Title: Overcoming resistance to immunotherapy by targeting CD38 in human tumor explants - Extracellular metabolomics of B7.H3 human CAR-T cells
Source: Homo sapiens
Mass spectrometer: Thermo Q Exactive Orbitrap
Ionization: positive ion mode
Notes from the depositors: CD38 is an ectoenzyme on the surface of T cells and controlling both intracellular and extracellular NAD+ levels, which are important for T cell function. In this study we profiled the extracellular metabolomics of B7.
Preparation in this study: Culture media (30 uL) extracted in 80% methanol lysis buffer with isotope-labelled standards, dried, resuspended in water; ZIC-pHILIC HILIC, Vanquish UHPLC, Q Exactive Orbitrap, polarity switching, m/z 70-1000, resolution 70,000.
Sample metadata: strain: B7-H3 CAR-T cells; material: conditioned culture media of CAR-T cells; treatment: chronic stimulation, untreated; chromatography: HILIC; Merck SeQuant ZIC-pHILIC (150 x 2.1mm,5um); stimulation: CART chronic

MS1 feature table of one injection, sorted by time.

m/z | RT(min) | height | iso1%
120.066 | 15.51 | 4.6e5 | -
119.082 | 15.55 | 4.1e5 | -
200.201 | 15.55 | 2.3e5 | -
272.113 | 15.57 | 6.3e5 | -
309.129 | 15.65 | 4.6e5 | -
342.140 | 15.65 | 2.7e5 | -
175.113 | 15.67 | 3.0e5 | -
133.105 | 15.69 | 5.2e5 | -
164.067 | 15.69 | 4.7e5 | -
178.086 | 15.69 | 2.5e5 | -
168.139 | 15.71 | 6.3e5 | -
170.118 | 15.71 | 3.1e5 | -
166.098 | 15.71 | 2.7e5 | -
118.065 | 15.77 | 3.3e5 | -
172.116 | 15.77 | 2.9e5 | -
280.101 | 15.91 | 2.5e5 | -
309.129 | 15.97 | 3.8e5 | -
342.140 | 15.97 | 2.6e5 | -
193.134 | 15.97 | 2.3e5 | -
367.182 | 16.03 | 1.5e6 | 14
276.196 | 16.05 | 2.4e5 | -
261.121 | 16.28 | 3.6e5 | 14
151.601 | 16.34 | 1.6e6 | 14
173.137 | 16.34 | 2.8e5 | -
176.103 | 16.42 | 3.0e5 | -
337.172 | 16.44 | 2.2e6 | 12
128.071 | 16.50 | 2.2e6 | -
351.938 | 16.52 | 2.9e5 | -
198.001 | 16.76 | 2.5e5 | -
244.933 | 16.78 | 2.7e5 | -
109.101 | 16.82 | 4.4e5 | -
241.155 | 16.84 | 2.9e5 | -
301.147 | 16.84 | 2.8e5 | -
322.910 | 16.86 | 3.1e5 | 23
163.071 | 16.92 | 1.0e6 | 7
143.040 | 16.92 | 1.0e6 | -
374.904 | 17.02 | 3.9e5 | -
300.645 | 17.04 | 1.1e6 | -
197.017 | 17.23 | 2.9e5 | -
194.118 | 17.27 | 3.3e5 | -
